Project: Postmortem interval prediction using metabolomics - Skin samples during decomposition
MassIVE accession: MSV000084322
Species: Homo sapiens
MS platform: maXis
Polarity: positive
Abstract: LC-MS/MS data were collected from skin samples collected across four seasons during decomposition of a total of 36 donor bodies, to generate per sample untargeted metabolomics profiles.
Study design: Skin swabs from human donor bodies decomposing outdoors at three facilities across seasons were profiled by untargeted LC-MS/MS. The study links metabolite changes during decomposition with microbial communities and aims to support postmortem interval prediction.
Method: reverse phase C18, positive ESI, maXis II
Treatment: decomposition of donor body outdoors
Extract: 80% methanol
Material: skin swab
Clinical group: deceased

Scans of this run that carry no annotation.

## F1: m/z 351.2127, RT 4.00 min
[351.211, 0.764; 349.195, 1.000; 349.125, 0.120; 335.233, 0.144; 325.193, 0.105; 321.190, 0.114; 316.182, 0.118; 289.188, 0.158; 241.197, 0.114; 216.044, 0.111; 213.173, 0.113; 183.097, 0.107; 165.061, 0.114; 159.121, 0.144]

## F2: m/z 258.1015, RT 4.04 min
[258.104, 1.000; 255.060, 0.105; 240.129, 0.114; 237.045, 0.197; 216.028, 0.111; 215.020, 0.372; 197.012, 0.248; 191.058, 0.193; 178.998, 0.146; 164.079, 0.226; 164.059, 0.117; 163.073, 0.525; 160.988, 0.117; 105.030, 0.344]

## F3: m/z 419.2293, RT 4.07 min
[402.221, 0.149; 401.226, 0.645; 295.091, 0.166; 261.103, 0.271; 246.133, 0.142; 245.140, 1.000; 232.115, 0.142; 231.122, 0.707; 228.129, 0.160; 227.126, 0.650; 213.112, 0.388; 190.070, 0.120; 189.112, 0.168; 171.101, 0.235]

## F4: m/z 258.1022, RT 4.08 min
[258.101, 0.457; 240.124, 0.248; 233.022, 0.235; 216.020, 0.331; 215.024, 1.000; 198.018, 0.251; 197.082, 0.260; 197.020, 0.691; 164.100, 0.209; 164.069, 0.431; 163.058, 0.312; 160.987, 0.209; 123.063, 0.206; 105.033, 0.215]

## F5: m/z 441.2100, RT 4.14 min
[441.204, 1.000; 407.174, 0.226; 323.085, 0.281; 299.202, 0.263; 295.244, 0.241; 261.103, 0.611; 249.126, 0.274; 209.154, 0.237; 209.048, 0.222; 207.095, 0.241; 205.081, 0.230; 201.140, 0.289; 173.091, 0.226; 165.131, 0.256]

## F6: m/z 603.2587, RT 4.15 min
[570.331, 0.029; 367.208, 0.027; 367.139, 0.102; 366.143, 0.254; 365.193, 0.055; 365.139, 1.000; 363.159, 0.042; 337.107, 0.063; 295.233, 0.050; 269.097, 0.025; 262.114, 0.057; 261.108, 0.241; 177.112, 0.031; 151.072, 0.025]

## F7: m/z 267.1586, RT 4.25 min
[263.106, 0.959; 251.208, 0.708; 250.186, 0.750; 249.139, 0.486; 225.007, 0.653; 223.119, 0.750; 210.126, 1.000; 175.149, 0.722; 163.099, 0.459; 127.107, 0.778; 125.098, 0.722; 125.075, 0.778; 122.111, 0.917; 98.977, 0.820]

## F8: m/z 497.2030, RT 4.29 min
[495.307, 0.050; 495.245, 0.049; 494.217, 0.053; 377.162, 0.051; 338.098, 0.047; 309.125, 0.062; 262.110, 0.099; 261.111, 1.000; 260.097, 0.143; 259.094, 0.997; 259.048, 0.048; 259.019, 0.062; 227.128, 0.062; 117.069, 0.057]

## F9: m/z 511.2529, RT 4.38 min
[509.303, 0.500; 509.237, 0.556; 482.239, 0.493; 339.047, 0.598; 267.127, 0.676; 265.147, 0.493; 261.117, 1.000; 243.113, 0.542; 233.029, 0.620; 231.086, 0.521; 208.113, 0.507; 175.114, 0.444; 167.106, 0.725; 151.076, 0.662]

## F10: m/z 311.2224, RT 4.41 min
[309.201, 0.260; 293.314, 0.222; 293.210, 1.000; 293.177, 0.444; 292.198, 0.206; 275.208, 0.320; 229.187, 0.198; 193.088, 0.192; 190.125, 0.241; 177.127, 0.249; 171.058, 0.195; 170.130, 0.230; 155.107, 0.228; 137.067, 0.236]

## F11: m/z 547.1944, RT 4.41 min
[545.307, 0.052; 545.270, 0.056; 510.302, 0.049; 467.304, 0.047; 375.160, 0.048; 339.101, 0.045; 338.107, 0.241; 337.103, 1.000; 335.186, 0.092; 309.179, 0.057; 261.116, 0.065; 233.083, 0.175; 193.119, 0.044; 133.978, 0.050]

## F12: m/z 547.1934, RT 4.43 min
[545.328, 0.039; 545.293, 0.052; 339.110, 0.037; 338.105, 0.235; 337.102, 1.000; 337.039, 0.076; 336.920, 0.047; 320.022, 0.047; 309.174, 0.046; 305.131, 0.038; 291.103, 0.063; 265.116, 0.036; 233.085, 0.162; 227.132, 0.057]

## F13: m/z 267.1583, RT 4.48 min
[267.156, 1.000; 257.062, 0.068; 251.166, 0.127; 251.084, 0.091; 249.158, 0.091; 248.183, 0.127; 246.114, 0.114; 233.059, 0.116; 223.157, 0.096; 221.149, 0.061; 161.122, 0.075; 149.090, 0.054; 110.052, 0.102; 99.045, 0.088]

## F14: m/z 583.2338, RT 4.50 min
[581.369, 0.378; 581.324, 0.534; 580.354, 0.530; 524.208, 0.353; 523.192, 0.862; 463.194, 1.000; 403.157, 0.559; 337.098, 0.395; 267.151, 0.676; 261.108, 0.395; 201.122, 0.429; 163.080, 0.404; 159.115, 0.521; 98.074, 0.340]

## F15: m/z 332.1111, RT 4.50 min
[332.109, 0.326; 315.223, 0.172; 315.167, 0.114; 314.185, 0.137; 314.068, 0.112; 271.089, 0.137; 263.092, 0.114; 170.050, 0.127; 150.065, 0.217; 149.059, 1.000; 142.102, 0.127; 123.118, 0.142; 105.036, 0.161; 95.070, 0.124]

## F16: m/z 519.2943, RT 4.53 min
[519.301, 1.000; 517.334, 0.227; 517.280, 0.610; 517.235, 0.273; 377.187, 0.283; 361.222, 0.247; 319.152, 0.207; 265.149, 0.227; 261.156, 0.220; 261.104, 0.510; 261.067, 0.227; 233.080, 0.313; 229.148, 0.220; 89.064, 0.280]

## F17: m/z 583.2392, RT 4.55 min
[583.231, 1.000; 581.353, 0.124; 581.308, 0.083; 580.357, 0.068; 523.210, 0.162; 463.198, 0.126; 403.175, 0.113; 343.146, 0.122; 338.110, 0.068; 267.156, 0.104; 261.114, 0.067; 201.128, 0.098; 177.127, 0.063; 95.052, 0.062]

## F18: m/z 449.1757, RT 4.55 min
[449.180, 1.000; 447.266, 0.193; 447.237, 0.173; 447.190, 0.080; 445.930, 0.070; 433.252, 0.081; 431.235, 0.086; 429.183, 0.085; 391.241, 0.064; 229.071, 0.144; 229.049, 0.109; 203.144, 0.069; 203.109, 0.069; 109.066, 0.087]

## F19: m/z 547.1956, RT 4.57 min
[545.265, 0.064; 487.243, 0.078; 449.263, 0.060; 363.123, 0.060; 349.165, 0.061; 339.211, 0.075; 339.112, 0.058; 338.109, 0.299; 337.103, 1.000; 293.175, 0.068; 281.210, 0.056; 261.118, 0.114; 233.080, 0.215; 143.111, 0.054]

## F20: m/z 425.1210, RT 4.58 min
[425.119, 1.000; 423.216, 0.987; 407.191, 0.486; 389.211, 0.418; 387.221, 0.418; 375.266, 0.644; 323.174, 0.425; 239.203, 0.507; 209.135, 0.411; 199.157, 0.507; 180.983, 0.610; 175.077, 0.610; 163.078, 0.671; 153.054, 0.562]

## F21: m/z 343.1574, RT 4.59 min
[325.213, 0.054; 309.180, 0.056; 296.202, 0.040; 291.200, 0.041; 281.175, 0.040; 225.052, 0.046; 181.124, 0.045; 169.118, 0.048; 164.079, 0.081; 163.076, 1.000; 149.062, 0.052; 123.086, 0.043; 106.038, 0.103; 105.035, 0.276]

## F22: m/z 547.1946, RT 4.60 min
[545.286, 0.086; 513.178, 0.051; 339.217, 0.053; 339.113, 0.056; 338.109, 0.136; 337.212, 0.085; 337.105, 1.000; 337.032, 0.062; 333.173, 0.057; 311.065, 0.049; 265.018, 0.053; 261.111, 0.092; 233.080, 0.268; 141.090, 0.062]

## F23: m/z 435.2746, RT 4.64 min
[435.270, 1.000; 433.243, 0.278; 415.230, 0.046; 351.137, 0.038; 277.161, 0.037; 249.078, 0.043; 245.136, 0.069; 227.132, 0.054; 225.111, 0.038; 222.098, 0.055; 209.149, 0.037; 173.132, 0.039; 151.078, 0.054; 89.060, 0.051]

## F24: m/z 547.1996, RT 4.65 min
[545.359, 0.051; 545.303, 0.069; 545.243, 0.063; 527.282, 0.054; 509.308, 0.046; 503.312, 0.040; 338.108, 0.188; 337.104, 1.000; 307.162, 0.037; 295.204, 0.037; 233.081, 0.161; 233.048, 0.043; 227.115, 0.045; 159.108, 0.036]

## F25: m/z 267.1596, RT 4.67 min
[251.192, 0.846; 251.163, 0.747; 249.187, 0.564; 249.131, 0.521; 248.124, 0.690; 223.122, 1.000; 209.129, 0.535; 207.121, 0.634; 187.030, 0.634; 179.137, 0.902; 149.105, 0.705; 127.073, 0.437; 125.094, 0.718; 101.059, 0.873]

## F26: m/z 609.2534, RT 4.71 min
[609.250, 1.000; 607.384, 0.219; 607.304, 0.109; 549.231, 0.249; 489.220, 0.082; 428.765, 0.087; 369.164, 0.122; 353.095, 0.096; 338.115, 0.084; 309.141, 0.081; 251.141, 0.084; 227.145, 0.085; 227.123, 0.091; 197.129, 0.082]

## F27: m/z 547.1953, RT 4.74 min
[545.341, 0.077; 545.311, 0.055; 527.339, 0.036; 511.221, 0.038; 369.248, 0.036; 339.116, 0.043; 338.102, 0.150; 337.210, 0.038; 337.105, 1.000; 337.044, 0.053; 336.980, 0.043; 335.171, 0.040; 283.161, 0.046; 233.078, 0.201]

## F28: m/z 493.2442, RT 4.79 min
[491.295, 1.000; 491.228, 0.743; 490.305, 0.406; 339.165, 0.475; 337.103, 0.588; 289.111, 0.450; 281.179, 0.388; 277.219, 0.431; 265.153, 0.394; 183.067, 0.519; 156.112, 0.450; 150.126, 0.469; 123.075, 0.450; 105.010, 0.456]

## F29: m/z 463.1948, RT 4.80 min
[463.195, 1.000; 461.261, 0.068; 461.218, 0.103; 461.182, 0.083; 347.108, 0.088; 347.055, 0.032; 345.138, 0.036; 283.177, 0.029; 277.176, 0.029; 272.132, 0.029; 261.108, 0.073; 233.085, 0.043; 227.132, 0.056; 221.110, 0.026]

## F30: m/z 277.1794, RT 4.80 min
[260.182, 0.565; 259.223, 0.681; 253.083, 0.638; 247.093, 0.594; 246.169, 0.710; 245.060, 0.696; 233.141, 0.768; 231.183, 0.667; 219.059, 0.536; 215.151, 0.681; 160.989, 1.000; 141.090, 0.754; 106.065, 0.826; 95.082, 0.826]
